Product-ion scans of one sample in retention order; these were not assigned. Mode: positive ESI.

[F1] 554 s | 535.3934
117.0751 [17]
150.0234 [17]
182.8958 [24]
207.9073 [16]
232.1313 [18]
244.9366 [15]
255.2670 [16]
263.1564 [18]
263.2499 [18]
279.1559 [18]
381.2736 [21]
384.2294 [21]
395.7240 [16]
419.2254 [15]
443.6684 [16]
489.8729 [18]
515.3281 [16]
527.7905 [24]
532.3583 [21]
533.3980 [15]
533.8547 [16]
535.3962 [100]

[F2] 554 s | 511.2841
101.0559 [17]
130.0558 [18]
142.9359 [100]
158.9975 [14]
160.9495 [31]
171.1379 [17]
203.1535 [16]
206.9968 [18]
213.1832 [15]
277.1898 [14]
283.0389 [15]
284.8143 [16]
288.8241 [15]
353.2463 [13]
354.8024 [14]
395.7358 [20]
469.3693 [14]
491.3965 [14]
508.3972 [14]
508.5774 [16]
509.0026 [14]
509.3791 [24]

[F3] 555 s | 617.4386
98.0706 [17]
102.0737 [19]
109.0999 [18]
141.1658 [20]
165.0885 [16]
193.1804 [18]
195.1388 [19]
207.0283 [15]
231.1450 [18]
285.0358 [17]
310.2800 [16]
333.1710 [18]
361.1982 [19]
383.3727 [18]
400.2850 [19]
411.3631 [17]
491.3392 [16]
547.4398 [26]
583.4666 [21]
593.8026 [22]
603.3403 [20]
617.4413 [100]

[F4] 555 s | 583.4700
80.9482 [43]
98.0686 [46]
108.0827 [45]
119.0863 [47]
127.1476 [43]
149.1335 [50]
161.0622 [55]
164.9200 [85]
196.1176 [40]
226.9599 [42]
252.2838 [50]
262.2510 [47]
264.2670 [60]
267.2063 [41]
280.2665 [77]
288.9661 [42]
323.8624 [40]
328.2886 [52]
355.7954 [40]
404.7360 [43]
566.5063 [100]
567.5191 [68]

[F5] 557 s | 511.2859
140.9724 [43]
142.9382 [100]
172.8746 [59]
175.9517 [41]
177.1271 [48]
179.0718 [44]
185.2210 [49]
190.8996 [53]
196.8926 [49]
288.1764 [38]
291.2081 [61]
300.8017 [50]
369.3739 [38]
372.8858 [39]
381.3275 [47]
414.7809 [47]
423.3514 [45]
437.2357 [38]
469.3745 [52]
476.4502 [55]
490.8026 [37]
508.5801 [40]

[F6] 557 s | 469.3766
96.9224 [30]
97.0634 [30]
111.0754 [28]
172.0340 [27]
212.2412 [27]
239.0859 [25]
258.8948 [40]
284.8098 [30]
284.9017 [30]
293.8159 [32]
302.8705 [25]
310.3371 [38]
335.3688 [21]
421.7903 [30]
430.2346 [20]
431.3446 [28]
448.1610 [20]
449.3233 [41]
451.3568 [33]
466.3545 [23]
467.3591 [28]
469.3799 [100]

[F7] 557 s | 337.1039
101.0582 [13]
190.9135 [19]
319.2822 [13]
337.1072 [100]

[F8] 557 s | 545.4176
108.0850 [21]
115.0738 [21]
117.0883 [22]
125.0828 [26]
153.1001 [20]
155.0991 [23]
175.1089 [21]
199.0830 [19]
261.1471 [66]
262.1505 [40]
280.1207 [22]
284.8150 [22]
341.9615 [21]
427.1479 [17]
447.2990 [18]
469.0806 [19]
484.1970 [21]
498.8602 [19]
542.9710 [22]
543.3957 [51]
543.8840 [19]
545.4197 [100]

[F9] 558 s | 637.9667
81.0325 [56]
97.9075 [58]
115.1103 [93]
117.0905 [64]
123.0876 [70]
173.1598 [54]
185.1292 [56]
225.2536 [73]
233.1750 [73]
258.1534 [56]
272.1889 [100]
272.2119 [70]
289.0513 [53]
369.3627 [61]
395.3652 [73]
405.3251 [55]
413.3811 [81]
414.3724 [62]
429.2747 [65]
467.8242 [67]
553.3596 [59]
635.4432 [80]

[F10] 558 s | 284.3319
115.9617 [21]
116.9700 [15]
187.7731 [14]
207.1747 [28]
212.1313 [14]
216.9240 [33]
226.9604 [6]
227.1252 [6]
237.8703 [14]
243.8898 [16]
252.9132 [22]
261.8941 [16]
263.8864 [7]
266.1454 [11]
267.1420 [11]
279.9027 [28]
282.2208 [15]
284.3333 [100]

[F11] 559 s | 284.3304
174.8563 [16]
191.1001 [11]
193.8747 [12]
208.8891 [10]
211.8792 [10]
218.9193 [27]
219.8852 [14]
220.8707 [15]
230.8672 [14]
238.8767 [9]
240.8719 [23]
244.9120 [13]
251.9148 [14]
258.8947 [13]
261.8876 [12]
263.8861 [13]
268.2019 [12]
279.8243 [2]
279.9005 [11]
279.9940 [6]
284.3295 [100]

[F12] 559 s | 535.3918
109.1021 [22]
235.1399 [20]
239.2456 [16]
262.2578 [13]
263.1503 [13]
269.2741 [20]
275.2803 [19]
280.2647 [17]
280.3001 [13]
284.8583 [14]
299.3142 [17]
308.2997 [15]
326.3037 [13]
342.7740 [16]
451.7536 [16]
456.4389 [14]
478.3045 [14]
495.9333 [18]
532.4017 [17]
532.4920 [23]
532.8591 [20]
535.3957 [100]

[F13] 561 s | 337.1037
139.1206 [7]
190.9047 [18]
200.9550 [21]
210.8818 [18]
227.1216 [17]
257.0966 [19]
277.8753 [18]
279.2157 [14]
306.1656 [22]
319.2529 [17]
320.6825 [5]
335.1788 [22]
337.1062 [100]

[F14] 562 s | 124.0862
97.0770 [5]
124.0858 [100]

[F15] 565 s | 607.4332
90.9785 [7]
141.0265 [7]
177.0872 [8]
179.1008 [7]
197.0738 [7]
198.2224 [10]
228.1836 [7]
249.1770 [6]
257.1892 [8]
290.6923 [10]
321.2098 [7]
411.3522 [9]
413.3859 [8]
433.3496 [8]
438.7372 [8]
454.3853 [11]
469.3295 [8]
490.7756 [7]
496.1633 [8]
605.3904 [13]
605.4586 [20]
607.4319 [100]

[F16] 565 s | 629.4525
89.0621 [40]
115.1115 [56]
117.0910 [54]
133.0841 [36]
143.0309 [36]
173.1532 [100]
174.1533 [47]
175.1349 [41]
214.1566 [35]
233.1738 [86]
269.7113 [35]
271.9425 [35]
272.1981 [76]
272.7069 [39]
299.2380 [35]
321.7267 [39]
327.9251 [38]
393.7731 [38]
411.3634 [45]
429.2802 [36]
593.3767 [36]
627.4854 [51]

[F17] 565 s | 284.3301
80.9480 [16]
128.9225 [12]
183.1030 [6]
193.8774 [15]
210.8877 [12]
233.8976 [26]
240.2304 [10]
251.9083 [10]
251.9493 [15]
256.8832 [4]
259.9031 [11]
261.8972 [11]
269.9268 [17]
279.9040 [6]
280.8993 [4]
281.8998 [7]
282.7349 [5]
282.8251 [8]
284.3326 [100]

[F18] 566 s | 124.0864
123.0431 [6]
123.0944 [13]
123.9644 [9]
124.0371 [8]
124.0861 [100]
124.1548 [2]

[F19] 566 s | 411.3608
80.9464 [18]
87.9809 [31]
90.9784 [24]
107.9629 [22]
159.0627 [17]
163.1555 [22]
186.2231 [23]
190.8993 [28]
214.2527 [19]
216.9235 [24]
228.8957 [24]
240.9673 [17]
243.9420 [17]
250.8743 [17]
295.0570 [18]
331.0390 [21]
388.7669 [32]
392.3066 [17]
396.3649 [18]
396.4203 [22]
409.3323 [23]
411.3643 [100]

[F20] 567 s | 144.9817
88.9364 [19]
100.1168 [13]
103.9523 [13]
104.0448 [28]
121.9653 [100]
131.9626 [20]
144.9811 [71]

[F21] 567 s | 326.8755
90.9761 [100]
158.9652 [30]
175.8564 [24]
190.0159 [40]
190.8993 [30]
198.0964 [24]
208.9147 [23]
214.1887 [33]
215.8941 [24]
217.0875 [28]
220.8697 [34]
228.8958 [28]
233.9020 [25]
245.8792 [38]
261.8938 [23]
263.8923 [28]
279.9062 [87]
280.9092 [20]
302.9254 [27]
324.0807 [25]
325.2520 [42]
325.3166 [24]

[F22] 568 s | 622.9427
135.1214 [27]
156.0906 [34]
165.1626 [27]
169.1956 [31]
171.1385 [77]
190.9982 [26]
199.1680 [30]
211.0956 [32]
251.1543 [30]
282.2703 [26]
289.1650 [26]
363.2080 [30]
452.7339 [29]
502.2928 [29]
545.3719 [30]
575.3842 [32]
602.5984 [30]
612.0046 [28]
620.4219 [48]
620.4789 [40]
620.9622 [53]
622.9398 [100]

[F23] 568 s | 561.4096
175.9514 [44]
184.8923 [51]
200.8621 [41]
208.9032 [41]
217.0172 [35]
226.9449 [43]
243.1509 [39]
272.8939 [44]
306.2109 [34]
342.8031 [30]
345.7651 [33]
368.8730 [38]
389.1787 [46]
420.7777 [35]
426.2476 [38]
435.1051 [30]
443.4675 [34]
549.8939 [30]
556.5570 [30]
559.3779 [100]
559.4827 [32]
561.4101 [57]

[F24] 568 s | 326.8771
90.9783 [100]
118.9648 [33]
158.9373 [35]
158.9669 [42]
176.9785 [62]
190.9047 [44]
192.8792 [38]
210.8846 [32]
222.8693 [39]
233.9034 [34]
240.8778 [49]
256.8893 [52]
261.8969 [40]
263.9018 [34]
273.1927 [44]
279.9043 [36]
280.9057 [36]
281.8975 [46]
282.9084 [33]
284.3011 [35]
311.2371 [47]
325.2339 [41]

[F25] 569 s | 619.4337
90.9777 [17]
133.0854 [23]
161.1303 [14]
189.1152 [12]
199.1734 [16]
205.1076 [15]
209.0745 [29]
210.0828 [14]
256.9562 [12]
314.9552 [13]
330.3158 [12]
335.1787 [13]
345.1958 [12]
379.9160 [13]
434.7027 [12]
449.3602 [13]
561.9160 [12]
565.3141 [17]
609.7734 [12]
616.5695 [22]
617.5652 [30]
619.4307 [100]

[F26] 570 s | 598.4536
89.0638 [36]
120.9854 [26]
155.1009 [35]
165.1317 [28]
171.1374 [28]
195.1052 [45]
227.2262 [28]
252.8774 [36]
265.2791 [29]
292.6949 [35]
295.1872 [31]
317.1675 [28]
345.2029 [30]
385.8009 [35]
411.3617 [100]
426.7970 [30]
436.1708 [27]
550.7418 [30]
577.5863 [31]
587.6461 [29]
595.4305 [29]
598.4515 [84]

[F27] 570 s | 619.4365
93.0665 [49]
171.1351 [54]
173.1303 [48]
177.1582 [47]
181.9451 [44]
200.1636 [49]
204.9707 [57]
211.0952 [52]
226.9446 [52]
304.9246 [51]
309.2794 [46]
349.2778 [55]
363.2231 [47]
381.3701 [55]
395.3618 [65]
411.3504 [76]
540.3917 [57]
584.5754 [48]
616.4476 [57]
617.4303 [66]
617.4734 [50]
619.4371 [100]

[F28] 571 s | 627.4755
80.9463 [32]
93.0646 [33]
99.0415 [26]
121.1013 [31]
157.1228 [30]
165.0883 [25]
181.0800 [23]
185.1366 [28]
185.8893 [24]
229.1210 [30]
283.2687 [41]
288.8339 [31]
327.2947 [23]
336.7964 [28]
385.9688 [26]
411.3586 [67]
522.3279 [25]
574.5396 [24]
606.5616 [26]
624.6286 [24]
625.9111 [30]
627.4744 [100]

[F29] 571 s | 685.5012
90.9802 [28]
184.8986 [36]
206.8735 [27]
232.9525 [25]
284.8173 [25]
293.1372 [24]
293.1668 [22]
334.8800 [22]
335.2731 [27]
352.8499 [23]
406.3408 [23]
439.2152 [22]
459.2665 [35]
495.7107 [28]
540.5026 [25]
615.4263 [22]
616.5612 [24]
646.4689 [38]
647.4731 [26]
649.5153 [22]
683.5012 [46]
685.4980 [100]

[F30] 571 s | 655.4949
135.0750 [28]
140.0646 [30]
169.1177 [22]
223.8942 [24]
233.0770 [22]
251.2614 [26]
253.1905 [22]
294.9440 [26]
301.2146 [26]
308.8879 [26]
327.3055 [23]
363.2469 [22]
401.2154 [25]
401.2466 [22]
410.4627 [22]
411.3627 [100]
412.3645 [26]
487.1392 [24]
604.4044 [23]
625.4437 [27]
652.4674 [23]
653.5436 [31]

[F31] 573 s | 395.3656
82.9458 [24]
90.9785 [22]
99.1149 [31]
105.0680 [27]
111.1130 [22]
131.0872 [32]
133.0978 [33]
134.1020 [27]
145.0996 [30]
147.1205 [24]
158.9731 [29]
158.9901 [33]
159.1150 [30]
170.1071 [26]
173.1464 [30]
201.0228 [26]
226.9533 [50]
242.2003 [31]
301.2861 [25]
370.4402 [27]
393.2131 [24]
395.3664 [100]

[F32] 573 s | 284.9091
118.0711 [47]
127.1140 [65]
151.1114 [49]
172.8666 [69]
185.8816 [55]
192.8794 [62]
216.9252 [78]
218.0817 [39]
218.9193 [100]
228.8929 [52]
234.8929 [60]
238.8920 [69]
239.8762 [63]
241.9498 [54]
242.8969 [44]
243.8832 [47]
261.8907 [68]
263.8859 [44]
271.9228 [39]
279.9076 [50]
281.7162 [38]
283.1127 [61]

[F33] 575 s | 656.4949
115.1120 [56]
116.1203 [41]
117.1053 [50]
173.1597 [56]
184.8855 [55]
185.1343 [38]
214.1572 [89]
216.9266 [39]
231.2267 [39]
233.1804 [42]
243.1787 [37]
244.1627 [38]
272.1917 [78]
286.2724 [41]
352.8003 [44]
401.2301 [52]
402.2353 [100]
423.3509 [38]
489.3014 [42]
543.6743 [48]
573.3977 [41]
656.4995 [55]

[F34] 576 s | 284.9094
80.9536 [29]
130.9825 [19]
148.9369 [44]
153.0899 [69]
182.8905 [54]
228.1054 [52]
231.1359 [38]
233.8990 [43]
235.9024 [56]
240.8655 [33]
261.8923 [100]
261.9164 [61]
262.8889 [70]
263.8826 [64]
279.9142 [40]
280.9059 [49]
283.1159 [58]
283.1661 [54]
283.2230 [57]

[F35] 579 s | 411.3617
108.0558 [21]
121.1058 [16]
125.1336 [14]
163.1453 [20]
171.1145 [18]
184.8842 [17]
185.0043 [17]
185.9844 [16]
205.1617 [14]
229.1544 [11]
242.9242 [13]
260.9552 [14]
270.3252 [14]
277.9051 [19]
297.8192 [14]
312.8069 [11]
392.3893 [16]
395.2574 [14]
396.8043 [15]
409.2196 [15]
409.3644 [15]
411.3612 [100]

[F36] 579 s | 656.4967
81.0321 [34]
101.0959 [22]
115.1113 [40]
116.1145 [25]
117.0918 [51]
136.1192 [25]
159.1354 [25]
173.1539 [100]
173.1881 [24]
213.1280 [27]
214.1804 [30]
231.1995 [36]
246.1577 [22]
273.2125 [27]
309.2786 [24]
312.3464 [31]
328.7605 [43]
359.2762 [27]
410.7210 [23]
420.9366 [25]
636.6357 [27]
656.4930 [29]

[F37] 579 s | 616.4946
123.0453 [14]
125.0914 [13]
125.1270 [12]
132.9899 [11]
140.0672 [15]
162.1337 [13]
171.1119 [14]
185.0476 [15]
196.1370 [13]
230.1727 [12]
323.1650 [14]
338.1151 [13]
352.3203 [13]
355.1694 [13]
360.2528 [13]
363.2133 [12]
411.3614 [100]
412.3652 [39]
431.3438 [12]
475.4083 [13]
507.3846 [13]
613.4905 [20]

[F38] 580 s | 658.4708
80.9464 [64]
97.1023 [39]
115.1109 [58]
117.0897 [42]
118.0925 [35]
173.1544 [100]
185.1448 [35]
214.1560 [84]
231.1899 [45]
233.1727 [64]
243.1785 [54]
272.2016 [46]
272.6999 [66]
277.2590 [46]
356.7819 [39]
371.2346 [34]
373.2073 [48]
401.2409 [33]
466.3489 [33]
591.7352 [37]
656.4928 [43]
658.4692 [47]

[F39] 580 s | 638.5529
109.0645 [36]
145.1161 [29]
199.1805 [36]
225.1006 [30]
226.9537 [29]
255.2680 [37]
261.0995 [33]
272.2011 [42]
291.2276 [29]
306.8887 [30]
313.3091 [77]
364.8098 [31]
371.3566 [35]
407.3594 [35]
429.3309 [31]
473.1566 [32]
482.6611 [30]
602.9149 [31]
621.5269 [45]
635.5490 [30]
636.4832 [41]
638.5557 [100]

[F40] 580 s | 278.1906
117.0686 [79]
141.0688 [31]
179.0914 [42]
191.0848 [39]
191.8837 [45]
192.1057 [45]
203.0797 [41]
216.9145 [28]
218.1078 [46]
234.1357 [29]
239.0944 [64]
251.0914 [26]
256.9022 [33]
261.9032 [51]
266.0342 [28]
278.1874 [100]

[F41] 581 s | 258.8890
90.9744 [100]
125.0268 [23]
130.0828 [26]
135.0034 [23]
147.0166 [32]
155.9688 [34]
175.0952 [22]
187.9959 [22]
198.9926 [30]
213.0059 [22]
235.9051 [19]
240.1561 [20]

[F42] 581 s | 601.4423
85.1015 [29]
144.1074 [38]
153.0899 [25]
216.9234 [34]
226.9492 [28]
253.8681 [28]
265.8723 [27]
283.9091 [24]
309.2741 [29]
317.1709 [100]
318.1830 [53]
320.8711 [30]
344.0334 [24]
354.7611 [30]
362.9216 [26]
385.8716 [27]
411.3739 [34]
598.4328 [25]
599.1236 [24]
599.4071 [26]
599.4471 [44]
601.4419 [73]

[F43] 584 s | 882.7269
145.1231 [100]
146.1289 [21]
174.9382 [26]
208.9097 [21]
217.1802 [42]
279.1719 [19]
289.2347 [80]
340.7976 [22]
361.2942 [29]
433.3461 [29]
501.1280 [24]
529.3694 [24]
596.3896 [21]
700.6351 [20]
745.7240 [20]
834.4075 [20]
865.7170 [31]
866.7024 [47]
871.2123 [24]
878.6589 [26]
880.1165 [26]
882.7256 [85]

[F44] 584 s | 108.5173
99.5114 [100]

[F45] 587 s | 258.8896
90.9772 [100]
218.1402 [27]
219.1220 [23]
253.9061 [22]
257.1411 [24]

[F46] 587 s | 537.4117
82.9403 [9]
121.0621 [11]
168.9912 [12]
211.1359 [10]
250.2480 [8]
252.8717 [6]
268.8498 [7]
284.8243 [8]
304.2415 [7]
374.1913 [8]
397.2129 [6]
400.8060 [9]
418.7003 [7]
427.1590 [7]
441.3890 [7]
452.7464 [9]
471.0404 [11]
495.5209 [9]
522.4467 [8]
527.8999 [8]
535.4107 [7]
537.4144 [100]

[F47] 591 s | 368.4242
90.9726 [14]
132.9875 [22]
146.1621 [11]
163.1096 [6]
184.8824 [20]
186.8881 [11]
208.8972 [21]
252.8838 [16]
254.8762 [7]
278.0274 [7]
302.8592 [12]
312.1845 [11]
314.8174 [8]
324.9899 [12]
340.8032 [9]
366.1323 [12]
366.4100 [8]
368.4280 [100]

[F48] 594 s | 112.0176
88.1171 [16]
98.0056 [4]
100.0123 [100]
101.0120 [45]
106.0197 [45]
109.0169 [40]
109.9071 [17]

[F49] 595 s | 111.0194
97.0123 [84]
100.0109 [100]
106.0146 [68]

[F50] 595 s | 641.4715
90.9784 [35]
117.0880 [15]
133.0839 [15]
181.0935 [24]
216.9234 [15]
226.9628 [18]
242.9215 [15]
298.8630 [19]
306.8999 [14]
333.9279 [16]
388.8531 [16]
402.8024 [13]
424.1935 [18]
440.8004 [14]
481.3651 [20]
560.3243 [18]
575.9658 [25]
605.4856 [16]
622.4847 [17]
638.6035 [16]
639.5331 [14]
641.4761 [100]

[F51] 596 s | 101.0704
101.0710 [100]

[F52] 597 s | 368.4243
170.1070 [5]
184.8826 [14]
198.9563 [8]
216.9323 [19]
220.9356 [17]
251.9839 [14]
252.8714 [35]
252.8935 [12]
271.9849 [10]
282.9921 [11]
287.0295 [13]
313.1797 [9]
323.8909 [8]
324.0020 [17]
329.2221 [3]
368.4226 [100]

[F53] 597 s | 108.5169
74.9949 [8]
86.0229 [10]
87.0030 [12]
88.0015 [10]
88.9983 [11]
95.0080 [8]
95.0306 [12]
97.0104 [10]
98.0138 [100]
104.9498 [8]
106.0143 [32]

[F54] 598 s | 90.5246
79.0165 [32]
84.0594 [5]
88.0226 [100]
89.0208 [8]

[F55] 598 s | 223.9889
99.9519 [36]
99.9697 [36]
114.9590 [52]
116.9734 [45]
117.9781 [43]
132.9665 [64]
133.9731 [28]
140.9958 [41]
141.9985 [26]
143.9570 [73]
155.9706 [43]
157.0135 [34]
159.9680 [44]
161.9695 [100]
178.9572 [31]
179.9812 [50]
182.9652 [56]
184.9846 [49]
187.9608 [29]
200.9741 [97]
201.9696 [27]
202.9930 [43]

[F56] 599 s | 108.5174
76.9337 [15]
77.9975 [17]
81.9961 [14]
86.8786 [17]
87.0043 [51]
88.0070 [20]
88.0220 [16]
89.0095 [15]
90.9462 [45]
96.0090 [38]
97.0094 [28]
97.0268 [38]
98.0119 [100]
98.0283 [17]
100.0132 [20]
101.0085 [14]
105.0129 [15]
106.0187 [19]

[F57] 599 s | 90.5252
79.0180 [66]
79.9390 [4]
80.0320 [14]
87.0028 [8]
87.9427 [9]
88.0225 [100]

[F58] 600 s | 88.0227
77.0000 [75]
77.9940 [64]
88.0225 [100]

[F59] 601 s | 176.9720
97.9691 [25]
107.9499 [13]
113.9632 [19]
114.9744 [9]
118.9431 [10]
125.9757 [12]
128.9500 [44]
129.1008 [11]
131.9792 [13]
132.9601 [9]
133.0473 [11]
134.9620 [13]
135.9439 [24]
141.9583 [45]
141.9984 [11]
143.9571 [10]
146.9588 [34]
153.9574 [14]
158.9597 [47]
159.9674 [100]
159.9906 [11]
176.9722 [83]

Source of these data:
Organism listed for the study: Homo sapiens
MS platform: maXis
Study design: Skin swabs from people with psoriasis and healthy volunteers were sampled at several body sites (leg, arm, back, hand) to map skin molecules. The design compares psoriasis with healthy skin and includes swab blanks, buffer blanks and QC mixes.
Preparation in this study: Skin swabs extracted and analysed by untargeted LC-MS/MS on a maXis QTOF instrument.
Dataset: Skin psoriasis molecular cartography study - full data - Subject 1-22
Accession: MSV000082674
